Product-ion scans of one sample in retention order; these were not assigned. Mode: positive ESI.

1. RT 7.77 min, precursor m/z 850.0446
850.0511	328
848.5251	80
846.5593	63
809.0018	89
808.5776	63
807.9999	999
807.9014	78
806.5230	85
782.5895	71
767.5920	63
643.2277	60
481.2546	63
431.9616	63
359.9526	69
305.9801	76
206.9117	60
184.0750	138
146.9856	63

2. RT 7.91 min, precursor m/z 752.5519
752.5569	906
748.6042	189
711.9642	130
696.4684	175
695.4664	260
612.5472	327
611.5422	466
571.4587	161
549.4956	186
528.7244	124
512.3088	198
441.2456	155
390.3121	412
389.3091	999
364.2694	336
279.2681	271
184.0749	689
146.9808	336

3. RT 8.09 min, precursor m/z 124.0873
124.0879	999
116.9731	364

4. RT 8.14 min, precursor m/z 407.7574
407.7574	953
396.2621	395
395.7720	360
394.3196	430
367.1978	871
361.2046	999
356.2024	395
343.1976	987
331.2199	662
311.1843	430
235.0340	418
233.1297	511
233.0343	441
205.1148	383
186.0587	349
184.0760	546
184.0351	360
162.9993	558

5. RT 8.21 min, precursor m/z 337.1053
337.1044	999
322.3897	67
272.8832	90
219.1649	125
198.1826	55
194.9264	71
189.0034	71
163.9022	74
135.1191	82

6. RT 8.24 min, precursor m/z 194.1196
194.1185	999
178.0634	132
172.9233	89
161.9801	105
135.0423	140
133.0655	105
107.0488	105

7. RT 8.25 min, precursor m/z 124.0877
124.0865	999
116.9646	240

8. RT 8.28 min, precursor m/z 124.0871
124.0874	213
124.0398	173
123.9665	206
123.0833	79
123.0566	999

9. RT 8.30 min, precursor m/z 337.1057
337.1064	999
335.2400	130
335.1592	126
331.2190	73
323.9394	114
319.2478	86
313.9146	98
295.9134	151
290.2058	102
276.9343	86
257.1540	86
225.9589	94
214.8765	65
203.8789	122
193.9622	86
180.1176	122
172.1118	167
115.0115	65

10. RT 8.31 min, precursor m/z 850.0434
850.0364	406
847.5732	99
809.0767	78
808.9954	314
808.9576	108
808.1608	76
808.0014	999
732.1503	89
675.9746	149
650.1250	96
478.3254	76
431.9482	73
384.3664	73
371.2420	80
336.0349	89
328.9381	87
227.9308	73
175.9890	115

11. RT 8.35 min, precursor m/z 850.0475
850.0371	333
848.4180	88
809.0256	121
808.9872	144
808.0016	999
807.7987	75
805.5165	75
696.0091	82
693.9959	107
675.9849	72
543.9799	70
416.9373	77
271.9936	79
255.2154	86
234.9714	93
184.0771	93
135.1203	79
81.0735	63

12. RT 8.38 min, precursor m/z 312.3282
312.3275	999
310.1316	59
307.9775	38
299.1796	66
294.1223	42
279.1747	61
277.8851	76
270.2861	47
249.0420	61
242.8467	35
238.9316	64
219.8579	45
211.0258	59
194.9148	50
109.1098	80

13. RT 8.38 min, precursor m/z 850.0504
850.0425	339
847.0817	49
846.5990	53
837.9994	64
809.0015	122
808.9302	56
807.9984	999
790.5135	49
695.9673	68
675.9818	80
602.2642	49
563.9918	53
460.3389	58
389.3000	68
339.2963	51
277.9548	49
187.1425	49
184.0751	73

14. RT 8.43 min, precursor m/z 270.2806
270.2815	999
256.9478	52
252.2661	70
252.2373	87
245.9472	41
234.2186	47
232.1327	52
226.9057	67
212.1496	70
211.0892	50
204.0010	58
173.0417	50
167.0255	64
137.0481	175
129.8941	117
114.0930	79
83.0809	73

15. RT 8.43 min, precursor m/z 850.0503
850.0493	398
846.5416	70
819.7417	58
808.9943	66
808.0032	999
762.5851	62
727.2732	66
688.6062	91
675.9706	128
605.5402	62
543.9688	64
504.3495	64
498.9790	72
434.0560	60
408.2749	56
327.2339	72
285.9982	87
143.0965	64

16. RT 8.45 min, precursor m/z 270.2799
270.2822	999
242.1824	53
198.9882	53
186.9929	73
179.1474	115
171.1247	99
137.0266	79
108.0025	112
97.0630	73

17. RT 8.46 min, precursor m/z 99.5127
98.0081	337
97.0090	999
92.9481	282
88.0249	304
88.0064	326
79.0201	434

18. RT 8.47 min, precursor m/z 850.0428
850.0488	491
848.4944	130
846.6200	81
833.9102	78
809.0264	95
808.9832	140
807.9948	999
754.5457	88
676.9766	93
675.9846	138
663.5366	97
603.5223	107
543.9688	183
436.2175	90
305.9871	142
279.8962	88
184.0732	116
121.1086	88

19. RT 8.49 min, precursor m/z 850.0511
850.0609	393
847.0259	127
846.5919	168
846.5009	130
809.0016	465
808.0061	999
724.5706	113
675.9985	168
675.9691	161
665.5559	127
504.3321	113
339.9494	144
319.9345	130
305.9815	185
294.8945	140
184.0755	380
172.0991	157
146.9784	171

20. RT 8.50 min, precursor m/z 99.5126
97.1190	386
97.0235	596
97.0110	999
88.0233	421
88.0048	561

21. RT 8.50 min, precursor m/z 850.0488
850.0469	369
808.9989	240
808.0002	999
807.8290	64
763.4567	70
721.4294	62
693.9954	70
675.9656	79
653.5356	72
649.5035	70
563.9625	79
549.4546	60
417.9516	72
343.2184	60
341.9325	56
339.1737	56
284.2524	58
246.9163	56

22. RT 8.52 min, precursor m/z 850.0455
850.0436	585
847.5599	99
832.5201	83
809.0131	155
808.0026	999
807.8959	85
762.3828	91
675.9860	155
672.5173	85
655.9893	118
599.5079	85
598.8185	112
590.7770	83
451.9611	85
384.9517	112
319.9477	107
265.0757	85
87.0569	85

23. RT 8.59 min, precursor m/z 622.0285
622.0291	999
587.0062	38
570.8383	42
558.0201	70
540.9978	34
540.0087	140
477.9957	37
475.9391	31
461.1811	50
455.9907	50
399.9910	35
371.9715	41
331.9460	35
269.9329	66
245.9400	73
210.9191	29
186.0811	34
171.0777	30

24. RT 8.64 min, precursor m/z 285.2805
285.2818	999
261.8918	55
244.9331	39
205.1801	45
185.1513	36
181.1670	35
174.1583	40
163.1505	50
155.1763	36
149.1165	35
147.0809	36
133.1037	36
121.1019	40
113.1336	40
113.0603	36
89.0597	39
85.1032	74
84.0855	35

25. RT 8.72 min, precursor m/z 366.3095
364.3586	68
359.2458	132
357.3039	164
352.3700	94
344.8384	68
322.7764	81
267.2751	57
265.2757	79
265.2380	57
264.2679	570
262.2471	74
186.0775	51
185.0797	68
184.0744	999
133.0913	77
125.0009	55
97.0978	57
86.0926	51

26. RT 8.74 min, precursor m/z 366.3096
358.3080	56
357.8156	79
357.7779	33
357.3029	349
336.7744	30
329.2666	29
322.2607	56
308.7523	45
284.2996	49
265.2712	135
264.2689	564
184.1504	32
184.0747	999
136.1198	30
124.9986	89
97.1028	31
86.0966	46
86.0823	41

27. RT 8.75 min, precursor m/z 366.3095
359.2505	33
358.3129	44
357.7959	63
357.3045	337
329.2528	25
322.2725	34
267.2726	32
265.2716	140
264.2685	540
235.7624	27
225.0974	23
224.1787	23
185.0814	73
184.0747	999
124.9990	99
95.0882	25
86.0969	42
85.1014	35

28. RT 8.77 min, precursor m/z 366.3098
359.2372	29
358.3063	22
357.8064	104
357.3015	338
357.2441	25
336.2845	37
308.2503	22
284.2947	23
265.2717	84
264.2696	666
185.0828	63
184.0740	999
125.0003	66
86.0982	39

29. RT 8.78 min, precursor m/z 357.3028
357.3001	506
355.3196	125
355.2866	216
336.0602	91
298.3276	84
295.2764	59
288.2240	82
284.2907	150
265.2743	114
264.2691	999
247.2386	61
239.1398	61
184.0735	495
163.0762	66
125.0003	86
100.0566	57
86.0953	79
78.0081	57

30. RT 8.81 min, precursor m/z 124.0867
124.0880	999
104.9477	38
101.9477	89

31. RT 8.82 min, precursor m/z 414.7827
413.2810	96
404.7759	210
404.2741	245
403.7755	397
403.2701	729
402.2430	114
394.7715	170
394.2781	225
392.7849	118
391.7491	120
386.2550	145
293.1564	149
287.1516	109
258.0085	178
184.0751	999
168.9983	100
155.0011	114
124.9957	116

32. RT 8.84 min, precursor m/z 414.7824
412.2810	157
405.7803	195
404.7735	157
404.2751	365
403.7672	180
403.2702	335
402.2640	142
394.7701	337
394.2648	254
392.7763	126
385.7587	145
294.1558	328
255.0037	112
184.0731	999
182.0132	119
168.0319	138
163.0123	102
125.0010	335

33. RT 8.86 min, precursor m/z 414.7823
405.2645	124
404.7741	260
404.2727	412
403.7749	240
403.2710	999
401.7798	166
394.2682	487
294.1601	122
293.1401	128
258.0084	106
248.0583	95
199.9388	97
185.0784	100
184.0744	928
184.0328	110
182.0546	100
125.0028	116
86.0955	138

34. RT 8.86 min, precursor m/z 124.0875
124.1192	54
124.0880	732
124.0563	197
123.9625	93
123.0937	112
123.0559	999

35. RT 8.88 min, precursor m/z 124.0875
124.0883	999
124.0601	162
124.0349	69
123.1166	66
123.0804	93
123.0542	664

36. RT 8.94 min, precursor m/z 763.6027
763.6031	53
761.5852	129
760.5842	277
759.5738	47
186.0774	24
185.0777	101
184.0742	999
124.9998	39

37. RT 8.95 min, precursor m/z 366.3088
358.3044	73
357.8029	120
357.3036	471
357.2448	27
329.2738	21
284.2992	23
267.2727	20
266.2784	47
265.2711	79
264.2701	711
185.0748	47
184.0746	999
124.9999	76
85.1017	47

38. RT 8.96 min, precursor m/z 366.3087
358.2993	46
357.8022	98
357.3024	388
284.2977	54
267.2701	34
265.2702	83
264.2694	545
185.0761	37
184.0747	999
166.0658	21
125.0011	51
86.0973	24
85.1030	20

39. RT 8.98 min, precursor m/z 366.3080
358.3065	57
357.8040	171
357.3018	347
284.2952	34
267.2701	21
265.2729	117
264.2691	564
185.0771	48
184.0737	999
124.9982	43
95.0876	24
86.0947	22

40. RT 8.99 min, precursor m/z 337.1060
337.1052	999
335.2426	138
335.2032	106
335.1512	96
321.3075	149
304.3070	96
292.0752	112
282.2074	133
268.8635	122
257.8704	96
223.2023	128
184.0864	106
170.1277	154
139.1184	165
136.1304	191
121.0974	149
114.0915	446
111.1156	234

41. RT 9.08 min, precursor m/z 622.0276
622.0278	999
619.5082	32
619.3673	62
577.3499	34
559.0134	33
539.9977	140
476.0026	52
413.9741	76
374.0067	29
349.9688	34
331.9559	37
289.9394	40
285.9479	33
280.9826	30
247.9345	40
212.9189	31
204.9827	33
164.9681	33

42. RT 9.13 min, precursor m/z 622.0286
622.0278	999
620.3758	30
619.3631	48
558.0206	59
540.0067	105
502.9473	30
477.9993	67
475.9742	38
414.9435	26
413.9717	35
393.9690	30
331.9532	30
311.9473	33
269.9270	30
267.9433	33
123.9995	27
119.0894	39
87.0440	43

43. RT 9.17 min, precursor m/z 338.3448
321.3132	999
309.8719	212
303.3195	409
268.2538	348
251.2346	227
236.2370	514
198.1635	242
185.0152	333
170.1474	378
135.1190	348
128.9846	469
128.1092	288
97.0681	333
83.0853	348

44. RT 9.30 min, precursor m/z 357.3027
357.3042	225
355.2784	45
355.2516	73
336.2809	90
310.8100	45
265.2738	124
265.2188	64
264.2711	588
264.1896	74
263.2590	48
185.0847	69
184.0751	999
177.0503	40
139.0740	45
125.0017	147
124.1215	41
117.9585	41
79.0528	41

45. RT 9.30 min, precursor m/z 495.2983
495.3047	999
493.4111	29
493.2346	39
492.3671	29
492.2194	38
461.2476	41
439.2158	51
434.2296	32
420.2745	38
418.2569	31
365.6681	28
365.1994	41
364.1889	34
315.7933	34
265.2055	28
226.2505	26
175.1385	51
165.0254	37

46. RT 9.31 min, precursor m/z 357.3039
357.3077	283
355.2504	56
329.7758	82
285.2870	54
284.3009	129
267.2714	51
266.2686	49
265.2709	309
265.2244	49
264.2692	564
223.2071	59
190.9598	54
185.0796	51
184.0723	999
156.0267	59
124.9974	59
115.9632	77
97.1027	70

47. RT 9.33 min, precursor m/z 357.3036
357.3049	182
355.2939	47
355.1369	62
349.9572	30
329.2801	40
315.3004	35
311.3194	30
284.2963	78
265.2682	120
264.2705	251
249.2569	37
217.1183	44
185.0674	29
184.0742	999
124.9983	81
109.1010	47
86.0967	52
82.0693	56

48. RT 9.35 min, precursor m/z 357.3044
355.2755	200
286.3091	89
284.2886	85
268.2639	72
265.2697	383
264.2696	948
221.0230	106
220.9326	68
186.0554	94
185.0654	98
184.0725	999
184.0432	102
183.2186	123
162.9691	81
124.9844	89
115.9635	102
89.0600	94
86.0933	132

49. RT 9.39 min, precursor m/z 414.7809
414.7755	100
413.2638	85
412.4780	83
404.7732	146
404.2713	106
403.7820	499
403.2748	999
394.7715	225
394.2631	170
392.7676	108
280.1434	74
266.2879	76
264.2622	74
257.9966	95
248.2216	78
217.0548	83
184.0741	573
134.9666	81

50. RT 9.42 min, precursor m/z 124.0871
124.0853	999
124.0581	116
123.0922	44
123.0575	449

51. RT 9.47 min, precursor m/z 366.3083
364.2528	24
357.8010	76
357.3022	260
284.2919	44
267.2772	25
265.2693	99
264.2694	828
202.8442	22
185.0788	85
184.0748	999
124.9995	82
86.0964	47

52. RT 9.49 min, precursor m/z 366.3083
358.3037	45
357.8062	105
357.3020	192
284.2986	57
266.2761	34
265.2731	106
265.2462	21
264.2705	586
185.0766	62
184.0750	999
124.9986	59
91.0536	34
86.0970	51

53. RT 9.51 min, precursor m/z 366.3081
358.3048	49
357.8037	152
357.3031	358
329.2692	27
322.2711	23
284.2994	40
267.2687	48
265.2712	68
264.2708	715
264.2256	23
224.1779	27
185.0784	64
184.0745	999
184.0454	51
125.0014	63
123.1164	25
86.0962	37
85.1008	39

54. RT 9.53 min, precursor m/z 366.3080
358.3090	50
357.8083	198
357.3042	353
284.2953	56
267.2618	32
265.2739	157
264.2717	678
184.0750	999
125.0010	83
123.1177	30
109.0995	32
97.1005	26
86.0967	36
85.1027	28

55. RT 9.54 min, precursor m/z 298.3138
298.3125	999
287.8061	99
279.2368	67
258.2550	122
216.1273	90
123.0397	112
97.1018	117
95.0854	103

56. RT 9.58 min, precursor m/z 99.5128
99.5120	999
97.5108	342
97.0099	666
96.5063	250
92.9460	222
90.5257	296

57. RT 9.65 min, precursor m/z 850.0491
846.5551	89
846.4728	80
825.8687	141
809.0109	199
807.9989	999
807.8543	103
694.0218	125
675.9781	205
651.5680	80
563.9530	76
411.9415	74
374.0573	76
324.1077	89
305.9837	211
260.9346	72
206.0582	93
185.9492	78
184.0772	133

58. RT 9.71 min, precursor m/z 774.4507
731.4880	307
693.9852	161
637.5508	564
549.5488	246
548.5453	346
385.2733	252
366.1395	560
292.1041	358
274.0940	443
265.2764	225
264.2684	838
204.0876	999
186.0787	676
184.0738	965
164.0078	174
144.0654	236
138.0572	165
126.0547	388

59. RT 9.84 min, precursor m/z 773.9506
731.5049	247
710.5925	216
637.5549	403
548.5386	426
387.2862	222
385.2747	179
367.1442	177
366.1390	999
292.1049	449
274.0923	536
265.2739	241
264.2707	795
204.0866	690
186.0772	316
184.0762	835
144.0670	295
138.0591	247
126.0566	280

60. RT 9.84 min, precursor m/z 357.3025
355.2848	370
355.2513	129
355.1535	103
329.0672	58
315.1121	107
288.1203	76
265.2806	112
265.2584	147
264.2679	285
253.1788	71
250.1159	129
225.1741	161
185.0748	183
184.0753	999
163.0748	103
149.1371	125
133.9756	76
88.0775	98

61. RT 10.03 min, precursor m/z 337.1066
337.1060	999
335.3344	101
335.2220	259
335.1940	73
327.9094	89
326.9147	117
319.2842	85
318.2097	125
291.2431	105
206.1288	125
188.9950	73

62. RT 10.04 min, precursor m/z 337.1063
337.1049	999
304.2699	64
290.8971	56
288.8689	67
282.9128	53
223.2000	78
213.0697	67
207.0795	124
122.0885	148
111.1168	85

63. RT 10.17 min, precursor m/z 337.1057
337.1050	999
335.3248	78
335.2770	72
312.9125	66
295.9775	40
275.1348	63
242.8570	58
221.1537	46
185.0103	95
176.0706	52
151.0938	72

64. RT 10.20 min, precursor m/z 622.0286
622.0302	999
620.3347	29
619.3687	102
619.2988	39
558.0385	26
558.0081	40
540.0181	43
539.9484	37
455.9891	30
450.7825	29
393.9746	41
352.9626	36
351.9617	53
335.2437	27
331.9561	25
287.9454	27
269.9393	40
115.9657	24

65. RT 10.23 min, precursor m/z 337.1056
337.1101	999
335.2265	86
335.1363	77
280.1757	138
277.1833	112
227.0308	99
168.9077	69
151.0976	112
137.1321	77

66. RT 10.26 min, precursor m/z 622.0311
622.0256	999
620.3582	26
619.3712	154
558.0098	35
540.0077	70
494.0051	31
477.9803	27
415.9738	26
393.9688	37
349.9638	32
334.9410	47
287.9320	27
285.9577	34
269.9402	77
248.9265	28
245.9413	28
244.9219	26
161.1348	30

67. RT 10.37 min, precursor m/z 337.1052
337.1078	999
335.3109	69
335.2151	63
335.1254	56
303.2950	72
235.1437	75
207.0362	78
204.0660	103
188.9798	60
85.1039	75

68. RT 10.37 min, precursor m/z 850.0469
850.0554	440
847.5859	118
846.6106	152
846.5615	130
846.0938	210
845.5955	140
832.4530	113
808.9747	113
808.0033	999
805.5175	90
802.9226	85
696.0122	97
675.9742	182
603.5227	90
305.9757	97
184.0749	345
146.9833	190
86.0957	82

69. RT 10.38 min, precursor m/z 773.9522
771.5726	128
770.5674	162
633.5740	65
631.5385	83
630.5588	173
629.5475	235
548.5453	73
385.2721	88
366.1453	161
366.1078	50
292.1056	120
274.0943	194
264.2696	190
204.0872	216
186.0777	154
185.0786	63
184.0742	999
144.0662	68

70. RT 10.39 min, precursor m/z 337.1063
337.1031	999
335.2359	112
335.2102	120
321.2473	108
291.2626	79
291.2171	70
270.9791	91
257.0403	116
236.8833	83
178.0976	124
172.9988	87
163.9627	62
149.0233	137
83.0857	116

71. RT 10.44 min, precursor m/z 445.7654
445.7682	464
443.3307	473
385.1390	368
382.1649	289
262.0476	333
245.0832	421
243.0544	456
236.9999	359
231.9592	289
223.0378	430
215.9229	289
194.9754	315
184.0733	999
183.0341	307
175.1538	289
125.0031	386
95.0927	342
88.0366	289

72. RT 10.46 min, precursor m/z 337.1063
337.1043	999
335.2787	77
335.2151	109
335.1687	80
319.2902	59
291.1825	82
290.8690	38
208.1653	80
198.1822	59
194.1028	74
125.0965	109
93.0697	44

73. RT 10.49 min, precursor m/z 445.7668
290.0745	321
289.0665	376
240.0089	358
221.0085	339
219.0340	358
217.0488	321
211.0281	367
211.0072	321
209.0854	449
195.0253	339
193.0126	403
189.0118	862
184.0742	999
163.0180	678
157.0031	339
154.9950	312
140.9864	642
87.1014	321

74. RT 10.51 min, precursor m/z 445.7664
426.0558	465
387.1628	425
349.1796	356
255.0386	406
233.0862	455
226.0223	346
215.0221	376
197.0006	445
190.9998	386
189.0081	574
185.1391	346
184.0754	999
181.0286	415
176.9859	386
174.9962	386
164.1512	415
163.0205	445
86.0988	554

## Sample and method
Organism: Mus musculus
Acquired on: Bruker impact HD (Q-TOF)
Preparation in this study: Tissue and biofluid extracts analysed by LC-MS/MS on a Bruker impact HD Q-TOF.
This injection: treatment: poly(I:C) (maternal immune stimulation); material: maternal brain; time: embryonic day 17.5
Title: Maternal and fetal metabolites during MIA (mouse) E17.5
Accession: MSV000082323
